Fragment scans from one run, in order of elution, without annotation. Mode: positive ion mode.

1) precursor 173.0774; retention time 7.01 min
'98.0064' '82'
'114.9349' '99'
'121.0051' '47'
'124.8360' '88'
'131.0257' '88'
'131.9272' '47'
'132.0036' '114'
'132.9605' '91'
'139.0143' '50'
'148.9845' '85'
'149.9415' '73'
'153.9447' '58'
'154.9694' '67'
'168.0210' '70'
'173.0781' '1000'

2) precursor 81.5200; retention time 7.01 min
'76.5059' '112'
'78.1021' '54'
'79.0176' '1000'

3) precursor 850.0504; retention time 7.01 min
'81.0318' '66'
'235.1129' '75'
'240.1255' '73'
'274.9335' '82'
'284.0283' '62'
'353.1905' '75'
'358.1789' '64'
'471.9484' '82'
'516.8180' '69'
'549.0908' '82'
'593.3003' '82'
'598.3852' '69'
'598.5040' '66'
'603.0148' '62'
'613.5528' '64'
'675.9915' '124'
'710.9297' '75'
'724.3920' '73'
'782.2281' '64'
'808.0010' '1000'
'808.9968' '144'
'850.0552' '303'

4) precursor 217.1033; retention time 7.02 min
'80.9482' '83'
'98.9735' '191'
'116.0001' '72'
'116.1039' '79'
'133.9260' '72'
'134.8852' '123'
'139.9960' '87'
'140.9935' '134'
'147.0010' '83'
'151.0008' '72'
'152.9014' '61'
'159.0055' '43'
'169.9464' '61'
'173.9765' '76'
'176.9763' '69'
'189.0401' '90'
'192.9738' '54'
'194.9858' '112'
'197.1342' '94'
'217.1050' '1000'

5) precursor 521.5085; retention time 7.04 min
'102.0540' '124'
'162.9769' '137'
'168.9737' '111'
'193.9780' '119'
'230.0355' '226'
'250.9114' '190'
'265.9616' '177'
'311.0689' '115'
'358.3740' '119'
'379.7497' '173'
'424.9963' '133'
'442.9830' '137'
'446.5170' '119'
'451.9896' '119'
'477.4970' '137'
'488.7658' '137'
'498.4890' '1000'
'498.9940' '155'
'500.9830' '115'
'507.4970' '487'
'507.5448' '195'
'509.9965' '146'

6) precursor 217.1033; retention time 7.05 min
'98.9758' '109'
'133.9260' '65'
'135.9229' '118'
'139.9953' '62'
'150.9672' '87'
'154.9992' '68'
'158.0093' '99'
'173.0837' '75'
'173.9937' '65'
'174.9530' '68'
'176.9569' '112'
'176.9947' '124'
'194.0081' '62'
'194.9848' '90'
'196.9759' '71'
'198.1553' '37'
'210.9521' '71'
'217.1033' '1000'

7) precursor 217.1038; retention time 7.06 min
'84.9592' '62'
'128.9844' '45'
'136.9243' '57'
'141.0669' '38'
'142.0185' '50'
'151.9342' '118'
'155.9776' '97'
'158.9919' '66'
'171.0862' '126'
'174.9918' '126'
'176.0155' '57'
'176.9935' '73'
'187.1240' '47'
'188.9220' '47'
'189.8866' '47'
'192.0016' '57'
'194.9822' '76'
'195.9692' '55'
'202.0655' '55'
'209.8855' '40'
'214.0127' '55'
'217.1024' '1000'

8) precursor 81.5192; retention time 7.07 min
'76.5156' '156'
'76.9271' '30'
'79.0171' '1000'

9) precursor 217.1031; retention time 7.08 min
'95.0163' '58'
'133.9284' '64'
'134.9625' '66'
'140.0013' '173'
'151.9709' '61'
'152.9731' '72'
'159.0007' '199'
'164.9052' '61'
'176.0241' '162'
'176.9956' '98'
'185.0723' '113'
'185.9887' '92'
'190.9885' '84'
'192.9650' '69'
'193.0485' '55'
'194.9663' '95'
'195.0170' '95'
'209.0442' '64'
'217.1017' '1000'

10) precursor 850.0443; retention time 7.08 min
'86.0993' '197'
'110.0706' '83'
'169.0948' '105'
'199.0696' '114'
'227.9210' '83'
'262.1043' '85'
'275.1987' '85'
'280.7786' '100'
'384.9131' '94'
'391.9282' '140'
'535.3560' '97'
'585.0136' '94'
'641.6267' '85'
'675.9695' '148'
'749.1723' '85'
'751.0592' '105'
'757.4018' '85'
'790.0795' '108'
'808.0098' '1000'
'808.9907' '302'
'827.9149' '85'
'850.0368' '464'

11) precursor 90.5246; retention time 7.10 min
'77.9991' '88'
'78.9966' '90'
'79.0191' '111'
'81.9245' '74'
'86.9599' '85'
'87.0036' '1000'
'88.0053' '82'
'88.0231' '64'

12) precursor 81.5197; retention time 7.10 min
'79.0000' '141'
'79.0180' '1000'
'79.1817' '97'
'80.0127' '115'

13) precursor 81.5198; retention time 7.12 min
'78.9455' '208'
'78.9941' '125'
'79.0160' '1000'
'79.8961' '117'

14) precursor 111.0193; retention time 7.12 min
'77.9987' '181'
'87.0043' '742'
'88.0033' '697'
'95.9390' '123'
'96.0090' '1000'
'96.9962' '123'
'97.9998' '213'
'100.0141' '264'
'100.0309' '200'
'109.0167' '168'

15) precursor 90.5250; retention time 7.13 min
'79.0167' '209'
'82.9972' '79'
'87.0029' '1000'
'87.9996' '102'
'88.0221' '102'

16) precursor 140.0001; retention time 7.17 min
'98.9742' '1000'
'112.9647' '73'
'116.9835' '502'
'140.0007' '120'

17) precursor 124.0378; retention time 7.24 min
'81.9175' '20'
'97.0728' '16'
'117.0113' '22'
'124.0382' '1000'

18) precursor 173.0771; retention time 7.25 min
'88.0165' '53'
'119.9461' '96'
'131.9267' '73'
'132.0025' '80'
'135.0063' '66'
'138.9529' '93'
'141.0233' '110'
'145.0134' '103'
'148.9974' '120'
'152.9954' '113'
'153.9519' '56'
'173.0760' '1000'

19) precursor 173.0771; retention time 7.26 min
'109.0984' '65'
'114.9680' '92'
'130.9294' '65'
'131.9272' '156'
'131.9991' '111'
'132.8860' '65'
'132.9297' '65'
'132.9537' '84'
'141.0477' '103'
'142.0899' '61'
'142.9590' '160'
'149.9560' '42'
'150.8989' '80'
'154.9989' '61'
'173.0768' '1000'

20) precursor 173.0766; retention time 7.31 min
'101.9828' '66'
'114.0567' '105'
'116.9261' '135'
'117.0671' '84'
'121.0091' '54'
'130.9835' '75'
'131.9295' '378'
'132.0036' '81'
'133.9320' '78'
'136.0634' '84'
'140.9885' '33'
'141.9938' '87'
'149.9406' '111'
'149.9746' '93'
'154.9346' '84'
'155.9421' '57'
'155.9740' '90'
'161.9375' '45'
'162.0386' '60'
'163.9703' '117'
'167.9877' '57'
'173.0795' '1000'

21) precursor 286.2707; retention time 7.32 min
'90.0556' '64'
'101.0800' '61'
'130.9863' '50'
'170.9556' '59'
'175.9047' '30'
'191.9653' '61'
'206.0046' '43'
'244.2411' '30'
'247.1955' '43'
'249.1825' '32'
'253.9830' '57'
'263.1172' '54'
'265.0150' '52'
'268.1439' '34'
'268.2611' '741'
'269.2644' '111'
'270.2662' '86'
'286.2719' '1000'

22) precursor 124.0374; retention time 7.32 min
'78.0343' '27'
'80.0491' '24'
'84.9590' '22'
'88.0222' '18'
'109.9407' '15'
'113.9649' '28'
'121.0180' '22'
'124.0385' '1000'

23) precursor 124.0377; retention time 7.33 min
'80.0465' '5'
'84.9586' '9'
'108.9577' '10'
'109.9429' '12'
'113.9607' '18'
'115.9605' '11'
'124.0379' '1000'

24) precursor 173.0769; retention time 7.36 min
'86.0969' '97'
'90.9030' '97'
'106.9915' '119'
'130.9276' '51'
'131.9344' '297'
'132.0000' '85'
'132.9007' '110'
'138.0803' '153'
'143.0547' '182'
'149.9412' '203'
'150.0133' '347'
'150.9648' '102'
'155.9794' '110'
'163.9692' '119'
'173.0759' '1000'

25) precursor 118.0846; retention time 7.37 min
'76.9259' '33'
'114.0274' '60'
'118.0841' '1000'

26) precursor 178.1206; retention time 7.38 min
'98.0511' '139'
'98.9735' '74'
'98.9832' '95'
'108.0079' '91'
'116.9843' '117'
'119.0492' '320'
'120.0453' '108'
'128.0694' '82'
'134.0662' '104'
'135.9600' '61'
'136.8786' '56'
'136.9278' '61'
'149.0570' '61'
'155.9693' '117'
'161.0757' '95'
'161.1324' '100'
'178.1220' '1000'

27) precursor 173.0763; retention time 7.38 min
'90.9030' '121'
'113.9436' '52'
'125.9598' '125'
'130.9985' '93'
'131.9250' '266'
'132.0009' '173'
'132.8848' '121'
'132.9517' '129'
'133.8212' '77'
'134.1138' '93'
'148.9852' '121'
'150.0131' '85'
'150.8995' '77'
'162.8980' '113'
'163.9771' '121'
'173.0763' '1000'

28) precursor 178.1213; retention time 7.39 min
'116.9884' '59'
'119.0446' '134'
'130.9971' '77'
'135.9244' '62'
'137.9152' '53'
'140.9967' '98'
'149.0605' '74'
'150.0617' '128'
'153.9335' '36'
'154.9409' '47'
'155.9269' '95'
'166.0736' '42'
'171.9979' '45'
'178.1203' '1000'

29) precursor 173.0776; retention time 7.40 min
'90.9446' '65'
'131.9093' '83'
'131.9260' '296'
'137.9608' '94'
'149.9422' '181'
'150.0152' '69'
'154.0798' '162'
'154.9685' '101'
'155.9715' '108'
'156.1450' '108'
'162.0031' '173'
'170.1143' '90'
'173.0768' '1000'

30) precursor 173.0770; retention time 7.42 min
'98.9765' '53'
'122.0224' '58'
'125.9642' '51'
'129.0279' '49'
'129.0726' '58'
'130.9315' '33'
'131.9268' '185'
'131.9726' '53'
'132.8882' '29'
'140.0600' '62'
'142.9536' '68'
'146.9953' '39'
'149.9617' '31'
'150.9630' '58'
'151.9420' '37'
'152.0275' '66'
'155.9751' '41'
'159.9565' '51'
'161.0564' '47'
'163.9537' '80'
'168.9934' '43'
'173.0760' '1000'

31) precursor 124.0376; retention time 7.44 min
'80.0474' '8'
'100.9579' '27'
'109.0357' '11'
'109.9414' '17'
'113.9665' '11'
'114.9151' '25'
'124.0378' '1000'

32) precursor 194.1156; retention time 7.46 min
'98.9774' '83'
'109.0644' '40'
'110.9732' '40'
'113.9289' '54'
'135.0016' '32'
'135.0430' '119'
'135.9247' '42'
'151.9331' '48'
'153.9824' '22'
'167.0691' '40'
'168.0954' '54'
'186.0533' '38'
'194.1174' '1000'

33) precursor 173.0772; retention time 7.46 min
'109.1021' '75'
'111.0602' '79'
'125.9651' '128'
'130.0557' '207'
'130.9372' '79'
'131.0276' '115'
'131.9299' '260'
'132.0020' '110'
'137.0580' '106'
'138.0796' '176'
'142.0817' '132'
'149.9345' '132'
'149.9575' '132'
'154.9632' '159'
'155.9693' '93'
'171.0943' '207'
'173.0782' '1000'

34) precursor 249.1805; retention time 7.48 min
'110.9716' '117'
'114.0318' '158'
'135.0792' '777'
'138.0351' '134'
'140.9871' '261'
'147.0417' '186'
'150.0417' '110'
'156.0431' '134'
'158.0072' '110'
'158.9953' '254'
'169.0513' '952'
'169.2178' '134'
'178.0560' '357'
'187.0619' '124'
'191.0255' '192'
'203.0177' '113'
'227.0834' '409'
'236.0890' '1000'
'237.0952' '117'
'245.0670' '151'
'245.0960' '870'
'249.1844' '474'

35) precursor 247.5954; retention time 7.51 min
'87.0164' '68'
'98.9743' '88'
'107.0793' '56'
'112.9934' '82'
'119.0814' '104'
'123.0139' '62'
'135.0795' '606'
'136.9896' '58'
'155.0061' '74'
'158.9946' '58'
'160.0435' '94'
'169.0495' '382'
'178.0548' '213'
'206.0978' '60'
'224.1541' '72'
'227.0797' '295'
'229.7905' '60'
'232.0974' '54'
'236.0863' '1000'
'238.0679' '68'
'245.0915' '807'
'245.2523' '68'

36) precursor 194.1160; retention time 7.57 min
'89.0571' '75'
'97.9902' '68'
'99.9990' '55'
'109.9324' '78'
'112.0862' '81'
'135.0420' '559'
'136.0458' '104'
'139.9702' '97'
'149.0106' '94'
'150.9614' '88'
'154.9619' '68'
'157.0100' '127'
'163.9302' '49'
'169.9728' '88'
'172.0488' '101'
'172.9896' '68'
'176.1355' '62'
'188.9613' '55'
'194.1138' '1000'

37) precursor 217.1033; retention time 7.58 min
'84.9579' '43'
'98.9743' '64'
'133.9269' '237'
'135.9287' '72'
'140.0033' '253'
'151.1056' '51'
'151.9374' '104'
'153.9353' '56'
'156.9726' '69'
'158.0134' '53'
'160.0833' '72'
'174.9738' '85'
'175.0132' '69'
'176.0246' '59'
'176.9415' '69'
'176.9713' '109'
'194.9545' '56'
'194.9857' '75'
'195.0190' '59'
'204.1504' '64'
'210.9851' '64'
'217.1024' '1000'

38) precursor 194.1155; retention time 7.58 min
'118.9674' '41'
'133.9276' '24'
'134.0732' '52'
'135.0426' '179'
'135.9228' '47'
'136.0464' '62'
'136.0856' '45'
'137.0917' '37'
'140.9956' '32'
'149.0116' '43'
'164.0983' '54'
'167.0672' '112'
'170.9132' '43'
'171.9465' '39'
'174.9477' '30'
'175.0829' '45'
'182.0694' '60'
'194.1154' '1000'

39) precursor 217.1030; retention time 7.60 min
'109.0630' '59'
'115.9551' '78'
'133.9294' '113'
'133.9781' '61'
'134.9398' '59'
'136.0506' '47'
'141.9626' '47'
'151.9361' '47'
'155.9106' '78'
'155.9888' '71'
'158.0123' '59'
'169.9495' '59'
'173.9813' '56'
'174.9500' '47'
'175.9154' '61'
'176.0199' '44'
'176.9574' '61'
'176.9995' '86'
'184.0390' '66'
'198.9785' '51'
'213.9772' '54'
'217.1050' '1000'

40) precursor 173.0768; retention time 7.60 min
'92.9027' '60'
'114.9715' '72'
'130.0126' '95'
'130.0594' '69'
'130.9297' '72'
'131.9266' '178'
'131.9995' '89'
'132.9515' '63'
'146.0126' '49'
'149.9388' '186'
'153.0103' '54'
'154.9324' '63'
'154.9688' '112'
'155.0799' '80'
'155.9703' '75'
'157.0005' '37'
'160.9759' '57'
'165.0048' '63'
'165.0551' '69'
'169.0108' '60'
'173.0761' '1000'

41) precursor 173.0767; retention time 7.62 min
'113.9309' '37'
'128.1032' '47'
'129.0574' '63'
'130.9893' '71'
'131.0291' '63'
'132.9490' '52'
'133.0439' '113'
'133.9283' '89'
'137.0252' '65'
'139.0170' '76'
'148.9993' '110'
'149.9366' '136'
'150.0135' '71'
'155.9695' '71'
'156.9304' '76'
'159.0485' '42'
'167.9455' '73'
'167.9702' '71'
'173.0764' '1000'

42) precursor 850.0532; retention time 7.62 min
'129.9838' '55'
'132.9809' '62'
'232.9122' '50'
'259.9289' '65'
'261.1604' '64'
'327.1668' '58'
'437.1991' '200'
'438.1985' '58'
'446.5072' '53'
'489.1411' '62'
'570.2776' '58'
'581.9795' '50'
'612.2474' '57'
'635.2263' '64'
'648.8959' '50'
'675.9853' '120'
'725.4861' '57'
'743.0900' '115'
'798.9207' '51'
'808.0004' '1000'
'809.0037' '69'
'850.0420' '331'

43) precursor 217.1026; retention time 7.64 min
'98.9766' '164'
'116.1086' '92'
'116.9859' '96'
'133.8993' '82'
'133.9284' '209'
'134.9587' '185'
'158.9895' '79'
'159.1153' '45'
'161.0268' '65'
'170.9785' '92'
'173.9763' '68'
'174.9515' '68'
'175.9514' '62'
'176.9733' '75'
'211.9802' '103'
'217.1012' '1000'

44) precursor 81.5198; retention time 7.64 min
'76.4792' '63'
'76.5139' '118'
'76.6657' '47'
'79.0172' '1000'

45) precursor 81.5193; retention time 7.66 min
'75.0095' '141'
'76.5136' '242'
'79.0170' '1000'
'79.5162' '97'

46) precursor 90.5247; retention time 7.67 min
'77.9958' '118'
'79.0005' '94'
'87.0038' '1000'
'88.0027' '246'

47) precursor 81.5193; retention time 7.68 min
'75.0085' '132'
'76.5146' '143'
'79.0166' '1000'

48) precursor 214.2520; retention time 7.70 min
'95.0843' '89'
'125.9866' '97'
'127.0629' '82'
'130.9287' '41'
'130.9615' '82'
'131.9288' '126'
'132.9580' '145'
'142.9498' '204'
'143.9939' '71'
'149.9414' '86'
'150.9648' '167'
'173.8110' '67'
'173.9608' '182'
'174.0116' '171'
'189.9563' '112'
'190.9902' '78'
'191.9712' '416'
'201.0410' '82'
'209.9852' '130'
'214.2501' '1000'

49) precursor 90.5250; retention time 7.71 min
'77.9972' '333'
'78.9996' '137'
'79.0152' '169'
'87.0047' '1000'
'87.9986' '178'
'88.0216' '352'

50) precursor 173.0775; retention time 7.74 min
'98.9572' '61'
'112.9560' '75'
'118.9085' '64'
'121.0064' '53'
'125.9606' '66'
'130.9727' '61'
'131.0289' '97'
'131.9279' '66'
'132.8904' '78'
'132.9344' '61'
'132.9554' '72'
'133.9299' '55'
'149.0016' '58'
'149.0534' '72'
'149.9578' '83'
'151.9369' '66'
'154.9580' '61'
'155.1125' '72'
'155.9667' '111'
'161.0492' '72'
'167.9754' '72'
'173.0774' '1000'

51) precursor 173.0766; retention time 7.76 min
'88.0130' '44'
'97.9927' '41'
'131.9260' '29'
'140.8783' '58'
'148.9762' '33'
'148.9995' '39'
'149.8528' '58'
'149.9389' '129'
'151.0881' '56'
'153.9557' '46'
'154.9652' '71'
'155.9557' '50'
'155.9773' '54'
'156.9619' '48'
'167.9677' '42'
'173.0772' '1000'

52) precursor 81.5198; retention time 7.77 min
'75.5934' '92'
'79.0175' '1000'

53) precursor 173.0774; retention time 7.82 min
'92.9010' '45'
'99.0688' '55'
'117.9405' '55'
'126.0302' '62'
'127.0489' '45'
'130.9304' '53'
'130.9998' '43'
'131.9261' '94'
'132.8725' '43'
'132.9593' '128'
'133.9347' '64'
'140.0452' '51'
'140.9473' '47'
'146.0812' '38'
'149.9364' '123'
'150.9994' '45'
'151.9331' '53'
'153.9614' '102'
'154.9642' '91'
'155.9721' '62'
'159.9549' '45'
'173.0768' '1000'

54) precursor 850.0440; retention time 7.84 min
'85.0618' '67'
'112.0747' '63'
'129.0999' '61'
'200.1075' '67'
'282.9742' '57'
'311.1697' '59'
'312.7947' '61'
'326.0067' '81'
'342.8575' '69'
'348.9773' '61'
'437.1898' '237'
'583.9793' '61'
'651.1464' '61'
'675.9785' '89'
'695.9841' '73'
'754.6448' '59'
'765.4600' '65'
'799.0486' '85'
'808.0001' '1000'
'808.9567' '67'
'809.0016' '193'
'850.0461' '296'

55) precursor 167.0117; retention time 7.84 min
'84.9589' '573'
'98.0184' '137'
'107.0050' '113'
'120.0784' '145'
'125.0637' '85'
'125.9595' '60'
'125.9862' '1000'
'126.9759' '270'
'141.8136' '85'
'144.0011' '125'
'146.9940' '101'
'149.1311' '109'
'151.0609' '52'
'153.0844' '105'
'161.0100' '85'
'162.0042' '93'

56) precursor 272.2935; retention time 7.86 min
'107.0802' '30'
'140.9799' '24'
'156.8875' '23'
'172.9911' '41'
'186.2218' '15'
'189.0134' '28'
'201.8626' '22'
'210.9469' '54'
'221.1451' '28'
'235.9540' '33'
'244.2106' '24'
'250.1472' '35'
'262.9100' '17'
'272.2946' '1000'

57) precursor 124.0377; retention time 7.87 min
'78.0320' '11'
'80.0483' '20'
'84.0790' '9'
'88.0235' '11'
'100.0309' '13'
'107.0590' '9'
'111.0057' '9'
'113.9657' '20'
'115.9600' '17'
'116.9776' '12'
'117.8590' '12'
'124.0373' '1000'

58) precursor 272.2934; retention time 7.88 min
'174.8985' '41'
'175.0012' '63'
'176.9750' '59'
'178.0387' '107'
'196.9758' '39'
'226.9695' '41'
'230.9435' '46'
'238.9267' '70'
'248.9142' '57'
'250.1264' '48'
'251.7760' '26'
'252.3057' '28'
'253.1752' '43'
'257.0737' '39'
'272.2971' '1000'

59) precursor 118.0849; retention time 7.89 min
'76.9327' '85'
'118.0866' '1000'

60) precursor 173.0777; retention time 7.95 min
'110.9746' '70'
'130.0583' '181'
'132.9591' '110'
'133.9268' '50'
'143.9513' '60'
'149.9430' '84'
'150.0179' '107'
'150.9671' '147'
'152.0410' '84'
'154.9658' '191'
'162.9726' '84'
'163.9717' '157'
'173.0779' '1000'

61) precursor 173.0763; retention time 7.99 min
'84.0560' '120'
'84.9578' '96'
'104.0061' '84'
'124.1522' '44'
'131.9296' '96'
'132.9259' '84'
'133.9276' '163'
'137.9586' '56'
'149.9549' '116'
'150.9646' '92'
'153.9338' '112'
'155.9706' '56'
'158.9383' '120'
'159.0074' '127'
'159.9575' '68'
'173.0769' '1000'

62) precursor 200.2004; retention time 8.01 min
'98.9741' '134'
'109.0289' '88'
'116.9826' '94'
'139.9991' '79'
'142.9489' '64'
'154.9706' '100'
'157.9729' '340'
'159.9637' '109'
'170.0367' '91'
'175.9816' '292'
'176.9899' '122'
'177.0058' '201'
'177.9575' '201'
'177.9793' '179'
'181.9862' '73'
'182.9589' '64'
'183.0999' '64'
'194.0285' '64'
'195.0174' '82'
'198.0186' '192'
'198.0970' '85'
'200.2031' '1000'

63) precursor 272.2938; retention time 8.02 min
'77.0058' '51'
'102.9193' '74'
'107.0739' '62'
'118.9188' '156'
'121.0998' '56'
'133.9300' '58'
'136.9255' '112'
'153.1514' '67'
'154.9425' '145'
'172.9544' '56'
'174.9459' '47'
'176.9747' '60'
'190.9651' '47'
'192.1368' '65'
'192.9563' '103'
'212.9598' '67'
'239.9304' '60'
'250.0671' '58'
'254.2822' '100'
'267.0231' '45'
'267.9278' '69'
'272.2937' '1000'

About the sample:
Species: Mus musculus
MS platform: Bruker impact HD (Q-TOF)
Study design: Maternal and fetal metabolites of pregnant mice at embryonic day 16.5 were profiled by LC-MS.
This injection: time: embryonic day 16.5
Dataset: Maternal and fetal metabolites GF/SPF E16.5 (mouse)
